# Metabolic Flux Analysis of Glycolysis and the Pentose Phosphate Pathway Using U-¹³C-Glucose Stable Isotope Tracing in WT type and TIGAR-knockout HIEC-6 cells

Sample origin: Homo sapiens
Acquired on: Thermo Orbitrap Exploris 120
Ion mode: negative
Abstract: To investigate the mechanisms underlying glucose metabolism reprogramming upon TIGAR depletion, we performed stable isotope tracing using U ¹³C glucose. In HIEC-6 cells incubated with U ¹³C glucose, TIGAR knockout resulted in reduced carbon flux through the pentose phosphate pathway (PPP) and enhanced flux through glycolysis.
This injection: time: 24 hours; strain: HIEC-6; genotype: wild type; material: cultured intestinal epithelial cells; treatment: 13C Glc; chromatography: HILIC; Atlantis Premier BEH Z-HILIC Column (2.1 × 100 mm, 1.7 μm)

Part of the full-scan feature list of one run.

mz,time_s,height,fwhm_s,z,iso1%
159.9392,108,3.9e5,3,-,-
170.8332,108,2.6e5,3,-,-
168.9894,108,5.2e5,8,-,-
159.9392,109,4.7e5,2,-,-
209.1547,109,2.5e5,4,-,-
151.0262,109,1.9e6,2,1,6
250.9514,109,3.7e5,3,1,5
136.8917,109,3.8e5,4,-,-
85.0043,109,2.9e5,2,-,-
143.9914,109,2.4e5,13,-,-
191.9838,111,3.4e5,5,-,-
142.9249,111,3.5e5,9,-,-
119.9470,111,2.0e5,1,-,-
186.1136,112,7.2e5,4,1,9
159.9392,112,5.0e5,2,-,-
114.9344,112,2.5e5,2,-,-
209.1547,112,2.1e5,4,-,-
136.8918,112,3.1e5,1,-,-
142.9249,112,3.9e5,1,-,-
161.9356,112,2.1e5,10,-,-
117.9287,114,5.8e5,7,-,-
119.9470,114,2.4e5,15,-,-
168.8362,114,2.8e5,5,-,-
191.9838,114,3.7e5,4,1,8
85.0043,115,2.8e5,9,-,-
143.9914,115,2.6e5,14,-,-
168.8362,115,2.7e5,1,-,-
168.9893,116,4.5e5,1,-,-
159.9392,116,6.2e5,5,-,-
142.9250,116,6.1e5,5,-,-
170.8332,116,4.9e5,8,-,-
234.9758,117,2.2e6,22,-,-
142.9250,117,5.9e5,1,-,-
168.9893,117,4.5e5,1,-,-
134.8947,117,7.7e5,6,-,-
191.9838,117,3.8e5,2,-,-
267.0735,118,8.0e5,4,1,12
142.9249,118,6.6e5,2,-,-
272.0903,118,4.9e5,4,1,8
217.0030,118,1.0e6,17,-,-
165.8373,119,2.1e5,9,-,-
141.0169,119,1.8e6,22,-,-
85.0043,119,2.7e5,3,-,-
209.1547,119,2.1e5,9,-,-
168.8362,120,3.2e5,4,-,-
217.0030,120,1.0e6,17,-,-
165.8373,120,2.3e5,1,-,-
168.9894,121,4.4e5,5,-,-
182.0128,122,2.5e5,1,-,-
141.0169,122,1.7e6,6,-,-
191.9838,122,3.7e5,5,1,7
211.9292,122,2.3e5,28,-,-
142.9249,122,7.5e5,4,-,-
142.9250,123,8.0e5,2,-,-
165.8373,123,2.8e5,2,-,-
255.0978,123,7.2e5,5,-,-
163.8403,123,2.8e5,5,-,-
182.0129,124,6.2e5,4,1,6
85.0043,124,3.1e5,3,-,-
142.9249,124,8.2e5,3,-,-
163.8403,125,3.1e5,2,-,-
170.8332,125,6.0e5,10,-,-
168.8362,125,4.2e5,5,-,-
172.8302,126,3.4e5,17,1,11
165.8373,126,3.4e5,4,-,-
209.1547,126,2.1e5,2,-,-
194.9058,126,1.3e6,8,-,-
144.0666,126,4.9e5,2,-,-
304.9791,126,3.2e5,12,-,-
147.0454,127,1.9e6,2,-,-
142.9249,127,1.0e6,2,-,-
238.9128,127,6.8e5,22,-,-
348.9859,127,2.1e5,8,-,-
168.9894,127,4.8e5,9,-,-
158.0459,127,4.3e5,2,-,-
158.9391,128,2.0e6,31,-,-
144.0666,128,7.1e5,2,1,16
84.0455,128,4.4e5,5,-,-
322.0609,128,3.0e5,7,1,12
100.9336,128,1.6e6,1,-,-
115.9207,128,1.0e6,1,-,-
85.0043,128,3.8e5,24,-,-
528.0919,128,3.2e5,6,1,27
130.0510,128,2.6e5,4,-,-
190.0995,128,1.2e6,3,1,7
329.0926,129,1.7e6,3,1,14
445.0915,129,1.2e6,4,-,-
142.9250,129,1.0e6,2,-,-
321.0388,129,8.9e5,3,1,11
385.0704,129,5.3e5,4,1,25
158.0459,129,5.0e5,3,1,11
632.1523,129,4.2e5,4,-,-
298.1296,129,2.9e5,6,-,-
527.0946,129,2.5e5,6,-,-
295.9430,129,2.0e5,4,-,-
446.0890,129,2.2e6,5,1,19
340.0336,129,8.1e5,6,-,-
738.2090,129,3.8e5,3,1,49
114.9341,129,3.8e5,8,-,-
201.0710,129,3.1e5,4,-,-
737.2102,129,3.0e5,3,-,-
165.0690,129,2.8e5,2,-,-
281.0104,129,2.4e5,6,-,-
620.1964,129,2.3e5,4,1,49
115.9207,129,1.8e6,2,-,-
202.0788,129,9.6e5,4,1,19
203.0866,129,6.3e5,4,-,-
297.9386,129,6.0e5,4,1,10
633.1503,129,5.7e5,4,1,36
538.1936,129,5.5e5,3,1,33
201.9966,129,4.3e5,2,-,-
224.0276,129,3.8e5,7,-,-
820.2122,129,3.0e5,3,-,-
135.8948,129,2.9e5,5,-,-
301.9333,129,2.8e5,4,-,-
136.8917,129,8.6e5,5,-,-
209.1547,129,6.7e5,5,1,16
319.9616,129,6.2e5,5,-,-
367.1065,129,6.1e5,4,1,18
449.0637,129,5.0e5,3,1,23
99.9258,129,3.9e5,5,-,-
195.9059,129,3.7e5,5,1,14
342.0290,129,3.1e5,6,1,12
101.9338,129,3.0e5,3,-,-
316.8901,129,2.2e5,5,-,-
249.0493,130,1.6e6,5,-,-
72.0091,130,1.4e6,4,-,-
341.0314,130,1.3e6,7,1,13
550.1494,130,1.1e6,3,-,-
433.1357,130,5.7e5,4,1,25
282.0081,130,4.2e5,5,1,20
296.9367,130,2.9e5,4,-,-
715.1536,130,2.0e5,5,-,-
246.0748,130,2.1e6,8,1,13
280.0125,130,1.1e6,5,-,-
447.0863,130,3.4e5,4,-,-
421.0471,130,3.0e5,5,-,-
427.1187,130,2.8e5,4,1,21
166.0784,130,2.7e5,4,-,-
515.1388,130,2.2e5,5,-,-
222.0303,130,7.6e5,6,1,13
299.0209,130,3.4e5,7,-,-
120.0316,130,2.2e5,20,-,-
321.9586,130,2.1e5,5,-,-
115.0401,130,5.3e5,3,-,-
103.0401,131,4.4e5,5,-,-
161.9356,131,4.7e5,21,-,-
142.9249,131,1.0e6,3,-,-
159.9392,131,1.2e6,16,-,-
115.9208,131,4.6e5,2,-,-
142.9251,132,9.0e5,1,-,-
316.9871,132,2.8e5,5,-,-
141.9286,132,2.4e5,9,-,-
204.9424,132,2.4e5,14,-,-
114.9493,132,3.3e5,32,-,-
168.8362,133,3.2e5,4,-,-
191.9838,133,3.8e5,10,-,-
141.0170,133,1.4e6,4,-,-
159.9392,133,9.5e5,4,-,-
165.0750,133,7.6e5,4,-,-
317.1483,134,1.1e6,3,1,16
412.1048,134,5.8e5,4,1,17
411.1071,134,2.6e5,4,-,-
190.0996,135,4.0e5,2,-,-
147.0452,135,8.7e5,3,-,-
483.1781,135,4.7e5,4,1,22
364.2817,135,4.0e5,2,1,26
307.0472,136,1.6e6,7,-,-
100.9336,136,1.1e6,1,-,-
388.0604,136,7.4e5,4,1,13
482.1806,136,2.2e5,4,-,-
209.1547,136,7.4e5,4,-,-
267.0908,136,6.9e5,3,1,13
168.9894,136,4.6e5,8,-,-
272.0990,136,3.0e5,5,-,-
293.0425,136,3.0e5,5,-,-
236.1054,136,2.7e5,5,-,-
504.2634,136,2.3e5,4,1,27
243.0622,136,2.0e6,3,1,9
160.9355,136,1.8e6,2,-,-
246.0281,136,1.1e6,5,-,-
215.0649,136,1.1e6,5,1,9
317.1017,136,9.7e5,4,1,16
306.0493,136,7.1e5,6,-,-
153.0306,136,6.4e5,2,-,-
265.0366,136,5.8e5,7,1,14
265.1479,136,4.8e5,5,-,-
293.1754,136,4.1e5,5,1,33
355.0733,136,2.5e5,4,-,-
602.2705,136,2.5e5,3,1,42
336.1101,136,2.2e5,4,-,-
203.0866,136,9.3e5,4,-,-
188.0459,136,6.2e5,3,-,-
353.0782,136,6.0e5,4,-,-
379.1179,136,5.6e5,4,1,15
114.9341,136,5.3e5,4,-,-
299.1379,136,5.1e5,4,1,21
359.1499,136,4.4e5,4,1,28
248.0237,136,4.1e5,5,-,-
201.0710,136,3.7e5,4,1,23
